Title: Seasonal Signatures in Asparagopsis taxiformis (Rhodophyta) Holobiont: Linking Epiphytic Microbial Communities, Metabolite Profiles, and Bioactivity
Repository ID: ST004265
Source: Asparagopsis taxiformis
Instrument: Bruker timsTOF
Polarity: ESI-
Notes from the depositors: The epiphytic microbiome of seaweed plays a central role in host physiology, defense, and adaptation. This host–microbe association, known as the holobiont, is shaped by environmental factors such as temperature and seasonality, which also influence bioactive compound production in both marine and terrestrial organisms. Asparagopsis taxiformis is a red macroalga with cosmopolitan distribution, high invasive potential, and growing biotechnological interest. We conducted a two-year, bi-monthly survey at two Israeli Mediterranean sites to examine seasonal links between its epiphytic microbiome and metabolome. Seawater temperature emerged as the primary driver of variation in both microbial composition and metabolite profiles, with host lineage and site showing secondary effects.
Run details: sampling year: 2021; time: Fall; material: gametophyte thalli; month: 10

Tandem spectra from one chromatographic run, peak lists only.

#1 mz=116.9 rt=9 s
116.9 <100>

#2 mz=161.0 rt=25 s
115.0 <100>

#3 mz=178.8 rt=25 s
178.8 <100>

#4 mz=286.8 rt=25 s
286.7 <100> 129.0 <62> 126.9 <87> 111.0 <85> 103.0 <85>

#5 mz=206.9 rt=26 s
116.0 <100>

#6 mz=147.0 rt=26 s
103.0 <100>

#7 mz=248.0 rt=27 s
126.9 <100> 103.0 <18>

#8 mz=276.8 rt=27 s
276.8 <38> 179.9 <20> 177.9 <24> 172.8 <17> 170.8 <14> 162.8 <30> 160.8 <67> 126.9 <100>

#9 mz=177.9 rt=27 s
160.8 <100>

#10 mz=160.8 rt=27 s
162.8 <29> 160.8 <100>

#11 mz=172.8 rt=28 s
172.8 <100> 128.9 <54>

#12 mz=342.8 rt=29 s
190.9 <6> 188.9 <6> 170.8 <4> 146.9 <12> 144.9 <7> 126.9 <100>

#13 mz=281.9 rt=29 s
218.8 <19> 192.1 <17> 180.8 <18> 174.8 <100> 171.0 <30> 126.9 <59> 111.0 <27>

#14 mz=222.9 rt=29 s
204.9 <18> 126.9 <100>

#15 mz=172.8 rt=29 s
172.8 <100> 128.9 <51> 114.0 <3> 102.8 <2> 100.1 <3>

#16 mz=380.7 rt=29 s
380.7 <13> 126.9 <100>

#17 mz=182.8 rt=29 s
182.8 <100>

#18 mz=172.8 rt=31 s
172.8 <100> 159.8 <2> 158.0 <3> 128.9 <36> 101.1 <3> 100.1 <3>

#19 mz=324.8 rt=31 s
324.8 <4> 264.8 <5> 247.1 <5> 246.9 <5> 243.0 <6> 228.8 <8> 220.9 <5> 218.8 <13> 216.8 <7> 202.9 <15> 184.8 <7> 179.0 <4> 174.8 <37> 172.8 <4> 171.1 <4> 170.8 <4> 126.9 <100>

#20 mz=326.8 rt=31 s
249.0 <6> 248.9 <28> 246.9 <15> 228.8 <23> 223.0 <8> 218.8 <9> 216.8 <8> 204.9 <7> 202.9 <49> 190.9 <10> 174.8 <14> 172.8 <11> 167.0 <8> 127.0 <8> 126.9 <100> 101.1 <9> 101.0 <6>

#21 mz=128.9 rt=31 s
126.9 <100>

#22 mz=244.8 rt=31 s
174.8 <29> 172.8 <100> 128.0 <34> 126.9 <30> 110.1 <30>

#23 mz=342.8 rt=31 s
265.8 <6> 264.8 <8> 262.8 <16> 260.8 <11> 244.8 <5> 218.8 <5> 214.8 <5> 190.9 <16> 188.9 <13> 170.8 <8> 146.9 <8> 144.9 <7> 126.9 <100>

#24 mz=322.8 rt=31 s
242.8 <7> 228.8 <6> 226.8 <5> 218.8 <12> 216.8 <15> 214.8 <5> 187.0 <5> 184.8 <5> 174.8 <38> 172.8 <44> 161.0 <4> 138.9 <5> 126.9 <100> 113.0 <5> 103.0 <8>

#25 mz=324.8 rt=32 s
228.8 <62> 161.0 <19> 126.9 <100>

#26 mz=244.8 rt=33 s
172.8 <100>

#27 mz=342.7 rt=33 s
270.8 <9> 265.8 <12> 261.9 <10> 206.9 <10> 200.9 <9> 188.9 <11> 182.8 <11> 146.9 <19> 142.9 <19> 126.9 <100>

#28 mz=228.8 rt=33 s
126.9 <100> 118.9 <54>

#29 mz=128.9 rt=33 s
126.9 <100>

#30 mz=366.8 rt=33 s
266.8 <22> 206.9 <26> 204.9 <35> 182.8 <60> 172.8 <74> 170.8 <59> 131.0 <28> 126.9 <100>

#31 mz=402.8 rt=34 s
386.8 <39> 214.8 <27> 197.0 <32> 190.9 <27> 158.8 <23> 126.9 <100> 125.0 <55>

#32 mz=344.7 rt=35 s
344.7 <21> 267.8 <15> 265.8 <62> 239.8 <26> 237.8 <26> 190.9 <17> 186.9 <11> 142.9 <23> 126.9 <100>

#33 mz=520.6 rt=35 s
280.8 <100> 126.9 <76>

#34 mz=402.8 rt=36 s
304.9 <23> 144.9 <24> 125.0 <100> 125.0 <28>

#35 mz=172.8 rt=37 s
172.8 <100>

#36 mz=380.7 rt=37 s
380.7 <50> 126.9 <100>

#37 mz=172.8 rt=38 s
172.8 <100> 128.9 <57>

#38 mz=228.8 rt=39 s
126.9 <100>

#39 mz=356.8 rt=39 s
252.8 <62> 250.8 <100> 218.9 <50> 137.0 <34> 126.9 <53>

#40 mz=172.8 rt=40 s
172.8 <100> 128.9 <52>

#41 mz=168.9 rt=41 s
110.0 <100>

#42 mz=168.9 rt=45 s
169.0 <100>

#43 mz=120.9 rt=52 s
121.0 <100>

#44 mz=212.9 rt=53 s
212.9 <100> 172.5 <22>

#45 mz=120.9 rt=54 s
121.0 <100>

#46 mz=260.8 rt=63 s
260.8 <81> 126.9 <9> 121.9 <8> 120.9 <100> 119.9 <6> 118.9 <4>

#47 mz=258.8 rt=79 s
258.8 <100> 176.9 <4> 159.8 <5> 121.7 <5> 120.9 <66> 119.9 <5> 118.9 <64>

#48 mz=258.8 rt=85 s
258.8 <100> 256.8 <39> 120.9 <31> 118.9 <37>

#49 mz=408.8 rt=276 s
302.9 <78> 248.9 <100>

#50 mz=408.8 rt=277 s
337.2 <100> 248.9 <88>

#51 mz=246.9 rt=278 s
126.9 <100>

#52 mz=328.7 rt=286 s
160.8 <100>

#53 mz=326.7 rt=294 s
160.8 <100> 158.8 <58> 158.8 <47>

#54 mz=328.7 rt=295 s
160.8 <100>

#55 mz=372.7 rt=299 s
160.8 <100>

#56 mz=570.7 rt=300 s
490.8 <57> 488.8 <47> 410.8 <79> 408.8 <35> 380.9 <30> 368.8 <40> 336.8 <31> 328.9 <30> 328.9 <31> 126.9 <100>

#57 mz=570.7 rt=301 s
570.7 <56> 568.7 <34> 490.8 <100> 488.8 <81> 408.8 <68> 396.8 <35> 382.8 <77> 380.8 <70> 380.8 <52> 368.8 <40> 348.8 <60> 346.8 <40> 284.9 <39> 270.9 <50> 126.9 <56>

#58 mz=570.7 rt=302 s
570.7 <33> 490.8 <76> 489.8 <47> 488.8 <67> 410.8 <29> 408.8 <100> 406.8 <41> 382.8 <44> 350.8 <39> 330.9 <44> 329.9 <33> 328.9 <61> 326.9 <38> 270.9 <55> 242.9 <32> 126.9 <60>

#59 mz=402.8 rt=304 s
402.8 <75> 126.9 <100>

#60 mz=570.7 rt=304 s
570.7 <35> 568.7 <17> 490.8 <53> 489.8 <25> 488.8 <66> 410.8 <23> 408.8 <73> 382.8 <17> 380.8 <24> 378.8 <29> 350.8 <28> 348.8 <18> 330.9 <19> 330.9 <22> 328.9 <20> 328.9 <22> 268.9 <38> 249.0 <17> 237.0 <22> 233.0 <26> 183.1 <17> 126.9 <100>

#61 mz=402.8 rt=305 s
402.8 <70> 126.9 <100>

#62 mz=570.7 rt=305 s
570.7 <17> 491.8 <15> 490.8 <46> 489.8 <19> 488.8 <25> 430.7 <15> 410.8 <26> 408.8 <40> 382.8 <32> 380.8 <49> 378.9 <34> 368.8 <25> 348.8 <40> 330.9 <66> 329.9 <21> 328.9 <18> 328.9 <24> 312.9 <17> 268.9 <24> 189.0 <23> 126.9 <100>

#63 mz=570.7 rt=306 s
570.7 <22> 490.8 <100> 488.8 <69> 409.8 <34> 408.8 <58> 406.8 <28> 382.8 <24> 380.8 <36> 376.8 <19> 370.8 <31> 368.8 <31> 350.8 <26> 348.8 <42> 346.8 <37> 330.9 <22> 314.9 <20> 280.9 <23> 126.9 <47>
